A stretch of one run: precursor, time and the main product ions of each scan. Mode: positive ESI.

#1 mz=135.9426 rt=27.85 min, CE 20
strong (>30%): 53.038
medium (5-30%): 45.744 48.780 51.123 53.791 53.931 61.908 62.650 68.397 69.307

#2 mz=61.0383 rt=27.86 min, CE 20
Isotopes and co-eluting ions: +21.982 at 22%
strong (>30%): 43.984
medium (5-30%): 56.244 57.054

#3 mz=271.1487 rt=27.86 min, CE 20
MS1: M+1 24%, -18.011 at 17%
strong (>30%): 209.151 123.946 186.932 56.962 176.986 72.043 149.904 134.070 150.132 133.904

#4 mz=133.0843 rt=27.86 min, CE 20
strong (>30%): 48.147 51.211 53.819 55.052 77.214 78.147 98.995 110.508 117.248 120.420

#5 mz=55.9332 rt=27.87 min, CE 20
strong (>30%): 55.932
medium (5-30%): 44.317 46.313 49.864

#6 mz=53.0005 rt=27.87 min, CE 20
strong (>30%): 53.001
medium (5-30%): 51.520

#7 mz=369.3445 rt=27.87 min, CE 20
strong (>30%): 61.039 222.849 190.161 57.070 133.084 209.877 369.345
medium (5-30%): 98.034 99.082 121.845

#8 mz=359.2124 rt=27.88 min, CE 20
strong (>30%): 359.218 194.988 267.266 215.139
medium (5-30%): 153.969 187.778 211.805 232.999 281.052 291.793

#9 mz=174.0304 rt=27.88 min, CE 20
strong (>30%): 53.038 88.103 141.097 166.026

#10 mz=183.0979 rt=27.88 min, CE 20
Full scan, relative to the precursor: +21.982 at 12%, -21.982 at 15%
strong (>30%): 168.065 173.898
medium (5-30%): 47.903 53.004 93.898 119.858 142.175 163.923

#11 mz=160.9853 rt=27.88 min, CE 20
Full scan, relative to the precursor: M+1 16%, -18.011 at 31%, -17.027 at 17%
strong (>30%): 59.930 41.038 55.937
medium (5-30%): 80.055 93.953 110.036 128.149 147.078

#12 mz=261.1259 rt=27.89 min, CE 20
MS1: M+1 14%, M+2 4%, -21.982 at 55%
strong (>30%): 261.126 51.939 163.049
medium (5-30%): 56.946 66.087

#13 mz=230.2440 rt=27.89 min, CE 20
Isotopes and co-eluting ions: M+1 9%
strong (>30%): 92.962 94.949 113.104 116.854 138.028 180.231

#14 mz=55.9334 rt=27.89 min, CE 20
strong (>30%): 55.933
medium (5-30%): 52.108 53.819

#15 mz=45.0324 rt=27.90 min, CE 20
strong (>30%): 41.620

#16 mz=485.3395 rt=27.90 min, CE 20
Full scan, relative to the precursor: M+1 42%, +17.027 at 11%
strong (>30%): 299.141 173.093 119.083 315.177 223.871 307.239 177.111 292.235 305.229 165.098

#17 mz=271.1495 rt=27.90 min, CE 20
strong (>30%): 44.012 166.953 61.038 200.885 132.901 170.939 106.942 239.933 254.243 132.984

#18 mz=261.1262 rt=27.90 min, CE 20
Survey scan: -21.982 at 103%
strong (>30%): 261.128
medium (5-30%): 50.991 69.886 109.046 127.013 168.086 216.219

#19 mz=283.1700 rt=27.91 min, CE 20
strong (>30%): 45.033
medium (5-30%): 71.086 215.195 55.054 53.001 46.201
weak (<5%): 41.981 47.251 51.195 53.100

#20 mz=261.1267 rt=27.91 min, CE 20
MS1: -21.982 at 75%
strong (>30%): 261.126
medium (5-30%): 179.108 57.032 72.897 124.135 135.014 207.959

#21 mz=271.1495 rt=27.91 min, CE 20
strong (>30%): 194.964 45.033 150.932 243.248
medium (5-30%): 76.028 84.968 212.045 213.156 218.815 233.967

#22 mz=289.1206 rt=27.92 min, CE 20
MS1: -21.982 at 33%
strong (>30%): 289.123 170.942 57.070
medium (5-30%): 60.077 93.081 120.151 123.073 125.037 159.871 174.936

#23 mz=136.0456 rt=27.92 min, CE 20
strong (>30%): 55.934 63.000
medium (5-30%): 55.053 74.903 86.063 92.128

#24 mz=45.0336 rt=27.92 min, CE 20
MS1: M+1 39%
strong (>30%): 41.007 42.397

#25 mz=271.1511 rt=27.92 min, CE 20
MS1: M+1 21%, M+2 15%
strong (>30%): 41.038 132.904 172.860 103.074 254.244 122.948 208.953
medium (5-30%): 180.905 70.947 160.150

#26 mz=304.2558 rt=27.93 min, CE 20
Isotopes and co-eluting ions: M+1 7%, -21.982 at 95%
strong (>30%): 140.961 106.920 124.930 108.972
medium (5-30%): 59.041 94.872 122.947 137.875 200.771 210.052

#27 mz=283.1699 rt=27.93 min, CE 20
strong (>30%): 45.032 55.053
medium (5-30%): 41.038 106.063 164.925 107.093
weak (<5%): 48.112 48.885 56.056 74.106

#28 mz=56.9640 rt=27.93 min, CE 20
strong (>30%): 44.899 53.279 54.041

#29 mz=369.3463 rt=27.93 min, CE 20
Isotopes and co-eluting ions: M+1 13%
strong (>30%): 309.018 43.054 227.124 219.206
medium (5-30%): 78.092 81.086 91.039 114.076 206.003 245.024

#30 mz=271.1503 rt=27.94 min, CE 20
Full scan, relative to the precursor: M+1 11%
strong (>30%): 168.945 152.930 178.919
medium (5-30%): 61.011 92.102 97.053 123.852 187.214 208.088 213.965

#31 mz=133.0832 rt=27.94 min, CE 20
strong (>30%): 119.855 43.892 55.305 56.963 71.440 73.342 75.694 85.514 88.717 108.557

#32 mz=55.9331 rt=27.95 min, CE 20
strong (>30%): 55.933
medium (5-30%): 49.480

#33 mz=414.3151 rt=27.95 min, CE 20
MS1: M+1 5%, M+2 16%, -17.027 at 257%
strong (>30%): 46.070 337.883 119.083 41.038 173.839 227.125 172.908
medium (5-30%): 46.076 50.908 61.090

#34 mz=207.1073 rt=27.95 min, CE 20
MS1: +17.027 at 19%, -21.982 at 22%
strong (>30%): 43.053 59.949 62.015 70.981 78.072 197.153 201.967 207.105

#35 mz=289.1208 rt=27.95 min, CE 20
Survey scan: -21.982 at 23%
strong (>30%): 131.083 264.917 138.960 193.994
medium (5-30%): 115.967 135.069 191.040 257.220

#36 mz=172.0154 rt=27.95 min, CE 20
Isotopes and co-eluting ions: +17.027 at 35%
strong (>30%): 44.989 52.083 71.101 76.996 84.867

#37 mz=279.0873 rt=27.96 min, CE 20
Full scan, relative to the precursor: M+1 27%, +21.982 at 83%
strong (>30%): 135.942 279.089 177.968 86.948 81.069 56.942 55.935 153.955
medium (5-30%): 72.087 118.938

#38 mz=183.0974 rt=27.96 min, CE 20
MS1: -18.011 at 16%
strong (>30%): 55.017
medium (5-30%): 51.925 63.930 76.949 81.062 81.936 108.980 165.191

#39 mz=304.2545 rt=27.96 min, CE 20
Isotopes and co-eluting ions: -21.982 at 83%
strong (>30%): 189.925 45.032 174.029 262.920 207.002 109.911 244.227
medium (5-30%): 49.917 67.046 182.874

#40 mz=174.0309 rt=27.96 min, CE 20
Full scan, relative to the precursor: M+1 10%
strong (>30%): 89.961
medium (5-30%): 41.130 45.728 46.181 54.078 89.052 89.715 91.486 96.234 108.158

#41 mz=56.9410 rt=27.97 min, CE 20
strong (>30%): 56.941 51.549
medium (5-30%): 43.121 47.599

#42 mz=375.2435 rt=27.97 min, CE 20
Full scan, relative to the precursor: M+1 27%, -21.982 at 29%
strong (>30%): 375.245
medium (5-30%): 249.103 286.858
weak (<5%): 165.008 71.959 152.960 185.177 217.200 261.993 349.791

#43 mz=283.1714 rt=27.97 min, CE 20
strong (>30%): 181.031 59.048 57.070 45.033 151.109
medium (5-30%): 46.095 67.187 67.304 71.185 84.697

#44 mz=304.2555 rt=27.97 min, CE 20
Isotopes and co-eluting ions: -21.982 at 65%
strong (>30%): 61.039 59.030 244.911 261.124 148.920
medium (5-30%): 204.980 59.014 75.952 94.054 238.975

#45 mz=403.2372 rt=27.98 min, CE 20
strong (>30%): 403.239 312.298 44.012
medium (5-30%): 261.859 45.982 61.987 85.117 93.047 155.036 180.163

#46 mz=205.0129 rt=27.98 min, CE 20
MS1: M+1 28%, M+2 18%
strong (>30%): 159.045 56.962
medium (5-30%): 65.919 73.070 85.945 88.109 165.019 171.956

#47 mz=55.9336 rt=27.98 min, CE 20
strong (>30%): 55.933
medium (5-30%): 50.141

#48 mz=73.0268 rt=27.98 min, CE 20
strong (>30%): 40.959 44.203 49.624 58.446 66.243

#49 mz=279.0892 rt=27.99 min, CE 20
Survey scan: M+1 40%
strong (>30%): 158.972 147.032 153.955 90.949 70.956 114.981
medium (5-30%): 144.964 128.937 262.184 41.039

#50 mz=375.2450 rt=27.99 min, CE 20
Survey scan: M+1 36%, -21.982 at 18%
strong (>30%): 375.243
medium (5-30%): 240.040 329.202
weak (<5%): 229.847 67.012 75.894 133.950 166.188 200.954 221.193

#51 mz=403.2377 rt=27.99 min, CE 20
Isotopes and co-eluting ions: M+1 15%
strong (>30%): 403.240
medium (5-30%): 270.952 342.941 317.889 89.037 125.981 159.889 164.822 307.332 352.082

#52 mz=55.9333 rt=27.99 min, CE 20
strong (>30%): 55.934
medium (5-30%): 46.221 48.786 51.312

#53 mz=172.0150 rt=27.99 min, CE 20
strong (>30%): 44.782 47.722 53.708 54.822 78.423 88.611 103.141 116.618 129.573 135.640

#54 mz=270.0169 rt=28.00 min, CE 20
strong (>30%): 184.986 130.969 73.026 150.926
medium (5-30%): 67.013 200.794 202.204 265.245

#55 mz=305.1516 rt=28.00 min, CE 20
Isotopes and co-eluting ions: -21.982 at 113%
strong (>30%): 43.017 85.099 259.134 179.066 166.929
medium (5-30%): 258.100 262.808 273.939 299.190

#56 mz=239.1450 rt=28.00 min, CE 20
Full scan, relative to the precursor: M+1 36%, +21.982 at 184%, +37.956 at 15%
strong (>30%): 45.033
medium (5-30%): 177.046 180.989 58.951 134.985 143.038
weak (<5%): 42.069 107.880 109.875 111.094

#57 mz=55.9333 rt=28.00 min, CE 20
strong (>30%): 42.212 46.996

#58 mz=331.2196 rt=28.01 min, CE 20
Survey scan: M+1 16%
strong (>30%): 57.069 331.219 130.976
medium (5-30%): 212.946 168.922 148.984 166.927 245.923 182.901 151.920

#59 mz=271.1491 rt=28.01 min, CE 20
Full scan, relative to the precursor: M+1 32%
strong (>30%): 42.945 166.957 90.901 245.957
medium (5-30%): 78.012 121.145 148.955 246.140

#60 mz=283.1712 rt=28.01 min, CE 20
strong (>30%): 45.034 40.960
medium (5-30%): 161.977 69.068 46.040 62.919 63.973 64.652 70.474 79.093

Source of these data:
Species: Homo sapiens
Acquired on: Bruker TIMS tof MS
Extract: untreated raw urine
Material: urine
Sample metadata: sample source: Urine; factor: Metabolite peak Area
Project: Evaluation of FASP protocol for a mass spectrometry based multiomics analysis of urine sample
